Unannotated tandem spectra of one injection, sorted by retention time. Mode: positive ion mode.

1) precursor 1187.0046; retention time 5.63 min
strong (>30%): 515.006 843.023 925.024 1007.033
medium (5-30%): 268.999 433.003 597.010 679.011 761.023 844.020 1008.025 1030.989 1088.997 1089.033 1112.987
weak (<5%): 1104.997 1113.015 1171.047

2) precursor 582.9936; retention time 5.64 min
strong (>30%): 128.953 254.983 268.999
medium (5-30%): 104.992 186.995 292.960 504.891 528.857
weak (<5%): 172.978 398.927 418.993 422.880 446.850 480.925 506.893

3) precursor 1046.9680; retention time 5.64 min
strong (>30%): 268.998 433.009 515.007
medium (5-30%): 186.994 351.003 557.032 597.006 890.932 904.781 926.888 927.394 956.924 965.425 984.944 986.810 986.984 1025.930 1026.433

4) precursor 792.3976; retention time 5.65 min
strong (>30%): 528.853 544.894 588.893 610.853 626.889 639.876
medium (5-30%): 128.953 292.967 462.899 544.870 568.829 586.884 586.907 598.881 626.925 627.892 628.410 669.394

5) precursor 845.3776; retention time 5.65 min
strong (>30%): 351.000 433.010 434.006 435.019 515.004 516.016 517.023 518.010 538.958 539.959 610.828 620.978 639.880 692.872 722.401 722.882 733.854 774.853

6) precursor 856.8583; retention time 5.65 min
strong (>30%): 610.859 692.861 774.867
medium (5-30%): 528.836 528.869 552.808 552.839 568.835 588.916 646.796 651.874 654.891 675.815 722.396 733.865 736.890 815.850 856.868

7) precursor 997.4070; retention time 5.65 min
strong (>30%): 750.899 832.894 833.910 844.893 885.885 915.424 915.909 926.892
medium (5-30%): 751.899 786.852 791.898 832.916 874.917 876.959 914.884 914.920 956.413 967.901

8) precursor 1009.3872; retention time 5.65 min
strong (>30%): 269.000 750.902 833.915 845.026 885.928 886.392 897.863 914.922 915.434 926.880 926.910 927.386 938.880 967.887 979.863
medium (5-30%): 915.895 968.371 968.393

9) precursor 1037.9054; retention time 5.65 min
strong (>30%): 856.855 857.863 873.904 915.917 955.913
medium (5-30%): 751.905 791.890 832.906 833.899 855.902 872.903 897.861 914.909 915.389 938.860 956.408 996.906 1037.918

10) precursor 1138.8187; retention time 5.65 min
strong (>30%): 996.910 1078.920
medium (5-30%): 914.915 955.918 974.955 1012.941
weak (<5%): 750.891 832.899 873.917 915.411 1037.922 1056.959 1094.914 1094.955 1097.804 1099.494

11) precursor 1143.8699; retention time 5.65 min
strong (>30%): 996.918 1078.913 1078.945 1143.877
medium (5-30%): 904.785 955.951 962.847 963.828 978.887 979.888 1061.854 1061.888 1083.850 1094.946 1102.879 1103.400 1114.867 1138.829

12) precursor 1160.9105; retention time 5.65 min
strong (>30%): 996.911 1078.921 1160.913
medium (5-30%): 914.911 1037.932 1119.927 1120.417
weak (<5%): 268.999 955.909 1010.735 1010.757 1020.862 1061.859 1079.410 1079.973 1083.876 1131.938 1143.878

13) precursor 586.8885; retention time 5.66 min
strong (>30%): 316.925 340.883 422.886
medium (5-30%): 128.953 234.917 274.910 356.917 504.895
weak (<5%): 250.949 292.963 398.930

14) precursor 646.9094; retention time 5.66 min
strong (>30%): 356.916 422.887 438.918 504.893
medium (5-30%): 128.953 274.912 316.920 398.926 520.921
weak (<5%): 292.953 420.921 462.929 482.920 520.943 586.878

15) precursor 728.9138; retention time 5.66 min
strong (>30%): 504.896 586.893
medium (5-30%): 128.954 356.918 422.888 438.921 482.945 520.923 602.927 605.789 668.905
weak (<5%): 398.931 544.950 546.920 587.406 605.814

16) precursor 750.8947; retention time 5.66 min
strong (>30%): 504.888 586.894 668.902
medium (5-30%): 422.894 504.919
weak (<5%): 128.954 520.908 520.940 628.918

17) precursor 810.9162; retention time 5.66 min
strong (>30%): 504.890 586.894 602.926 668.899
medium (5-30%): 520.930 572.805 646.943 658.764 658.785 684.930 687.799 750.905 766.927
weak (<5%): 128.955 438.920 605.814 644.941 666.933

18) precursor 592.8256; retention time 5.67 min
strong (>30%): 486.843 552.809
medium (5-30%): 128.953 356.917 406.943 446.847 552.833 552.868 592.828
weak (<5%): 274.908 316.919 406.954 422.901 438.918 438.938 530.848

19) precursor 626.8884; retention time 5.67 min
strong (>30%): 422.888 438.919 462.879 504.895
medium (5-30%): 340.889 356.911 380.877 398.925 446.854 486.851 520.931 544.877
weak (<5%): 396.857

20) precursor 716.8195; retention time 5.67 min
strong (>30%): 486.840
medium (5-30%): 499.830 552.816 634.816
weak (<5%): 128.954 422.888

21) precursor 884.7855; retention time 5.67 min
strong (>30%): 592.807 605.790 822.786
medium (5-30%): 486.830 486.847 594.807 606.308 606.789 636.788 636.813 658.798 740.750 740.770 740.796 780.751 780.777
weak (<5%): 667.815 678.773

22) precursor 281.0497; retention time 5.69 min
strong (>30%): 245.122 265.026 281.053
medium (5-30%): 69.035 73.047 97.027 149.015 150.023 151.030 199.115 248.995

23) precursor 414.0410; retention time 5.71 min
strong (>30%): 211.997 332.039
medium (5-30%): 233.980
weak (<5%): 169.987

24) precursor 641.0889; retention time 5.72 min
strong (>30%): 332.040 401.006 521.050
medium (5-30%): 211.997 641.091
weak (<5%): 233.983

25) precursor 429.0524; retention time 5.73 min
strong (>30%): 211.997 332.041
medium (5-30%): 120.004 233.979 309.015
weak (<5%): 169.987 263.992

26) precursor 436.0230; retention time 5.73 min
strong (>30%): 211.996 233.980 332.038
medium (5-30%): 148.936 169.989 309.008 315.985 332.050
weak (<5%): 120.007 127.095 136.051

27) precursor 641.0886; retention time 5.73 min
strong (>30%): 332.042 401.009 521.052
medium (5-30%): 211.996 543.874 641.095
weak (<5%): 233.976 485.028

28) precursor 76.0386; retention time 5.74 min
strong (>30%): 43.007 47.011 58.066

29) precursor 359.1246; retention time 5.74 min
strong (>30%): 128.953 234.918 359.124
weak (<5%): 222.069 341.118

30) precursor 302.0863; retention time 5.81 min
strong (>30%): 126.055
medium (5-30%): 128.955 143.035 182.102 232.116 242.098
weak (<5%): 86.062 182.074

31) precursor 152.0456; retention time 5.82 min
strong (>30%): 58.065 59.071 74.006
medium (5-30%): 77.036 106.068 107.069 109.056
weak (<5%): 101.999

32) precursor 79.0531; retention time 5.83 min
strong (>30%): 63.998
medium (5-30%): 46.995 48.976

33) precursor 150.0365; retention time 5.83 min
strong (>30%): 74.004 76.001
medium (5-30%): 46.977 48.990 56.049 65.038 66.040 73.045 88.022 90.017 103.993 122.071 134.018
weak (<5%): 46.997 61.010 101.996

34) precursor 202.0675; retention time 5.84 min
strong (>30%): 84.043
medium (5-30%): 56.048 68.049 83.059 101.021 111.054 130.050 138.055 157.061
weak (<5%): 55.016 70.065 73.030 96.040 102.059 110.058 112.039 140.070 142.086

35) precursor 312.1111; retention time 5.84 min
strong (>30%): 133.031 149.025 201.047 230.083 276.099 279.096
medium (5-30%): 95.060 104.048 109.076 222.119 248.106 268.133
weak (<5%): 134.023 150.060 184.062

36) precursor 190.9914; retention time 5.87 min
strong (>30%): 84.044
medium (5-30%): 45.044 62.062 62.982 70.064 87.041 130.049 148.111 173.029

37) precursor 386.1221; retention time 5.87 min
strong (>30%): 191.039 218.050
medium (5-30%): 173.034 200.043 350.146 359.118 368.099
weak (<5%): 201.025 210.014 253.014 266.091

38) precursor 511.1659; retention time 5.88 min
strong (>30%): 191.040 343.117 359.093 365.105 511.171
medium (5-30%): 175.065
weak (<5%): 197.057 364.104 387.073 393.167

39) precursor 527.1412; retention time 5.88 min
strong (>30%): 191.040 359.093
medium (5-30%): 381.074 527.147

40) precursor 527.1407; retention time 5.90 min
strong (>30%): 191.041 359.092
medium (5-30%): 381.074 527.146

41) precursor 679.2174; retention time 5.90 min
strong (>30%): 359.090 511.171
medium (5-30%): 191.038 343.119 381.074 527.144 533.148 679.225
weak (<5%): 365.098 495.201 555.131

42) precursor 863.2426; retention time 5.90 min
strong (>30%): 527.145 695.196 863.248
medium (5-30%): 359.095 549.129 717.184
weak (<5%): 381.071 528.142 739.172

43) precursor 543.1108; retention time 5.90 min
strong (>30%): 207.013 375.061
medium (5-30%): 191.037 191.048 281.056 359.089 375.075 397.043 397.067 417.030 423.178 538.247 543.116
weak (<5%): 147.075 381.062

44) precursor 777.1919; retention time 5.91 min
strong (>30%): 527.143 717.182
medium (5-30%): 359.095 543.113 549.116 565.086 571.113 655.098 695.200 717.209
weak (<5%): 609.201

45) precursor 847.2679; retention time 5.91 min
strong (>30%): 511.175 679.226 701.199 847.268
medium (5-30%): 527.146 701.231 717.198 774.674
weak (<5%): 527.180 528.140 528.156 701.167 717.178 777.421

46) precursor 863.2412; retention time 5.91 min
strong (>30%): 527.147 695.196 717.177
medium (5-30%): 359.091 549.130
weak (<5%): 528.150 739.170 847.271

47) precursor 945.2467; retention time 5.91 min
strong (>30%): 527.144 863.251 885.231
medium (5-30%): 527.169 695.191 695.226 717.164 717.193 823.154 863.211 885.186 885.302
weak (<5%): 527.110 695.165 863.330 945.234

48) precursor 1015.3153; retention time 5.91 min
strong (>30%): 847.290 869.258
medium (5-30%): 511.166 527.146 679.214 679.243 695.183 847.260 885.247 945.297

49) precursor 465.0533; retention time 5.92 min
strong (>30%): 191.044 213.025 343.032 403.055
medium (5-30%): 128.950 148.061 171.144 214.050 318.176 340.037 359.097 403.016 447.143
weak (<5%): 128.959 382.083

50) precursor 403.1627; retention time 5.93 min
strong (>30%): 191.042 227.134 283.129
medium (5-30%): 137.061 156.079 209.131 213.020 221.127 319.082 359.177
weak (<5%): 141.068 149.107 221.020 250.005

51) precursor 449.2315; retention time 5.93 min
strong (>30%): 281.094 449.230
medium (5-30%): 85.028 130.082 150.021 191.040 211.105 213.018 221.019 343.118 367.044 387.077 403.134
weak (<5%): 60.083 177.021 195.995 211.094 280.093

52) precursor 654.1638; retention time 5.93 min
strong (>30%): 359.089 486.121 488.327 527.147
medium (5-30%): 191.037 365.229 381.083 468.005 488.177 508.097 508.133 530.081 549.129 572.116 654.162
weak (<5%): 318.073 445.080 549.157

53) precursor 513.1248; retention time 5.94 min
strong (>30%): 191.040 345.077 359.093 488.323
medium (5-30%): 177.023 365.231 367.047 367.064 513.129
weak (<5%): 218.053 499.111 500.122

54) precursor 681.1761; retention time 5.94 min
strong (>30%): 513.127
medium (5-30%): 191.039 345.074 359.092 367.058 527.145 535.114 681.181
weak (<5%): 177.022 549.116 664.462

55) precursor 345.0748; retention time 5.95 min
strong (>30%): 177.026 191.041
medium (5-30%): 128.951 159.012 159.996 163.084 173.032 301.139
weak (<5%): 70.063 111.076 138.052 139.073 154.096 156.073 199.001

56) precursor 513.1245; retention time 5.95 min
strong (>30%): 177.024 191.041 345.074 359.089
medium (5-30%): 367.060 499.123 513.129
weak (<5%): 213.020 381.076 389.049

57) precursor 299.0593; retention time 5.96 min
strong (>30%): 267.019 267.132 283.051
medium (5-30%): 84.080 96.044 126.091 130.083 136.058 281.047
weak (<5%): 72.079 73.047 130.091 191.111

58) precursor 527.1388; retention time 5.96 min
strong (>30%): 191.039 359.092
medium (5-30%): 318.067 381.076 403.058 527.132
weak (<5%): 359.136

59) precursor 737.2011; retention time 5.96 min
strong (>30%): 497.126 617.166 737.207
medium (5-30%): 344.072 366.060 449.111 486.119 527.148
weak (<5%): 191.038 296.066 324.050 329.068 344.088 396.069 464.137 527.121 591.139

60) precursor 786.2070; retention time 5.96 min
strong (>30%): 497.116 498.120 513.130 617.166 666.176
medium (5-30%): 345.083 366.060 512.129 520.094 520.120 617.148 617.194 618.154 632.184 737.164 737.188 737.261 786.207

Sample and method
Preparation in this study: UPLC-QTOF-MS of vinegar, positive mode.
Study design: Metabolites in vinegar were profiled by UPLC-QTOF-MS.
Run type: pooled QC
Method: positive mode UPLC-QTOF
Project: Analysis of metabolites in vinegar using UPLC-Qtof-MS
Tags: vinegar
